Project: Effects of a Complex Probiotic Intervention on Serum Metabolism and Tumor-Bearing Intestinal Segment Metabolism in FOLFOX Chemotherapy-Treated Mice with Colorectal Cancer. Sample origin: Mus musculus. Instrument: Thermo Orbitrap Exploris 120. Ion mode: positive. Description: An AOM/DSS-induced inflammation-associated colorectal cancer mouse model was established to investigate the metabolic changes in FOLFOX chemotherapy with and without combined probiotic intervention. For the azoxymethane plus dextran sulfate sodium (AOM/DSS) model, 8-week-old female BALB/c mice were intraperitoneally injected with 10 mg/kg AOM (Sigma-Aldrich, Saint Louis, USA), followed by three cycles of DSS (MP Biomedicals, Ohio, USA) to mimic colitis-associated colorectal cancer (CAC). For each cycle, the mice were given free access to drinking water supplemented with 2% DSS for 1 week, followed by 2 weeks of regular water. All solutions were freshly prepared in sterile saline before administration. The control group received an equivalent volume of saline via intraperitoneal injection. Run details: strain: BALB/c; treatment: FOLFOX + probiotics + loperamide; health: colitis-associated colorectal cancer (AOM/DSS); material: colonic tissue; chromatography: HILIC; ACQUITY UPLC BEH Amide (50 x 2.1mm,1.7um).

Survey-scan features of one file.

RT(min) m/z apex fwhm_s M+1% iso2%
0.28 294.227 4.8e6 2 - -
0.28 291.216 4.5e6 2 - -
0.28 352.269 3.9e6 2 - -
0.28 308.243 3.5e6 3 - -
0.28 293.232 3.1e6 2 - -
0.28 310.258 3.0e6 3 - -
0.29 460.268 1.7e8 3 28 -
0.29 415.211 9.6e7 3 26 -
0.29 432.237 9.0e7 3 - -
0.29 488.300 1.4e7 3 31 -
0.29 265.201 1.2e7 2 - -
0.29 282.227 7.3e6 3 14 -
0.29 340.269 7.2e6 3 14 -
0.29 296.243 5.2e6 3 - -
0.29 812.543 4.6e6 2 - -
0.29 546.400 4.3e6 2 - -
0.29 339.289 3.8e6 2 - -
0.29 263.185 3.4e6 2 - -
0.29 324.237 3.3e6 3 - -
0.29 338.253 3.2e6 3 - -
0.30 228.195 3.0e7 3 12 -
0.30 251.185 2.9e7 2 12 -
0.30 309.227 2.7e7 2 - -
0.30 384.295 1.5e7 3 - -
0.30 326.253 1.2e7 3 14 -
0.30 370.278 1.2e7 2 - -
0.30 132.102 9.4e6 3 - -
0.30 273.167 7.8e6 3 - -
0.30 312.238 6.9e6 3 - -
0.30 231.058 6.5e6 2 - -
0.30 331.209 6.5e6 2 - -
0.30 788.544 5.5e6 2 - -
0.30 268.212 5.0e6 3 - -
0.30 354.285 4.9e6 3 - -
0.30 86.096 4.4e6 2 - -
0.30 214.180 3.4e6 2 - -
0.30 337.273 3.4e6 2 - -
0.30 381.311 3.2e6 3 28 -
0.30 256.227 2.9e6 3 - -
0.32 169.076 4.4e7 2 11 -
0.32 203.081 3.6e7 2 12 -
0.32 191.081 2.8e7 2 - -
0.32 74.096 2.5e7 30 - -
0.32 237.169 1.6e7 2 11 -
0.32 102.128 1.2e7 3 - -
0.32 281.195 1.0e7 5 - -
0.32 221.092 9.7e6 2 - -
0.32 259.151 8.9e6 2 12 -
0.32 217.154 4.9e6 5 - -
0.32 196.097 4.7e6 2 - -
0.32 317.193 4.7e6 2 - -
0.32 303.178 4.6e6 2 - -
0.32 172.133 4.6e6 5 - -
0.32 298.222 4.0e6 5 - -
0.32 285.075 3.5e6 2 - -
0.32 207.076 3.4e6 2 - -
0.32 247.165 3.2e6 2 - -
0.34 834.599 3.6e7 4 49 -
0.34 792.589 1.3e7 4 47 -
0.34 790.574 8.1e6 3 50 -
0.34 818.605 7.6e6 3 51 -
0.34 858.599 4.5e6 3 49 -
0.34 860.614 3.9e6 3 53 -
0.34 820.622 3.5e6 3 43 -
0.34 816.589 3.3e6 3 57 -
0.34 862.630 3.0e6 3 43 -
0.35 810.598 1.2e8 8 50 20
0.35 808.583 5.5e7 8 47 -
0.35 794.605 2.6e7 4 48 26
0.35 832.583 2.1e7 4 50 -
0.35 766.574 1.9e7 3 51 -
0.35 836.613 1.8e7 4 45 -
0.35 838.630 7.7e6 7 46 23
0.35 830.568 7.5e6 4 49 -
0.35 90.067 5.3e6 7 - -
0.35 774.542 4.3e6 7 47 -
0.35 848.555 2.9e6 4 56 24
0.36 806.568 3.8e7 9 50 -
0.36 768.589 1.2e7 9 48 -
0.38 104.070 9.5e6 4 5 -
0.38 223.154 8.5e6 6 10 -
0.38 189.123 4.8e6 5 - -
0.39 173.071 1.1e7 4 11 -
0.39 203.139 8.9e6 7 - -
0.39 233.149 5.3e6 3 12 -
0.39 267.180 4.7e6 3 14 -
0.40 209.138 7.4e6 3 9 -
0.40 253.118 4.5e6 3 12 -
0.40 330.336 4.4e6 2 - -
0.40 358.367 3.8e6 3 21 -
0.40 134.081 3.7e6 3 5 -
0.41 90.055 8.8e6 3 - -
0.41 370.277 4.3e6 3 20 -
0.41 192.159 2.8e6 5 11 -
0.43 274.273 4.4e8 3 17 2
0.43 750.542 6.0e6 9 - -
0.43 748.527 5.3e6 8 54 -
0.43 1055.835 4.7e6 3 66 -
0.43 1083.865 3.1e6 3 60 -
0.43 87.400 3.0e6 3 - -
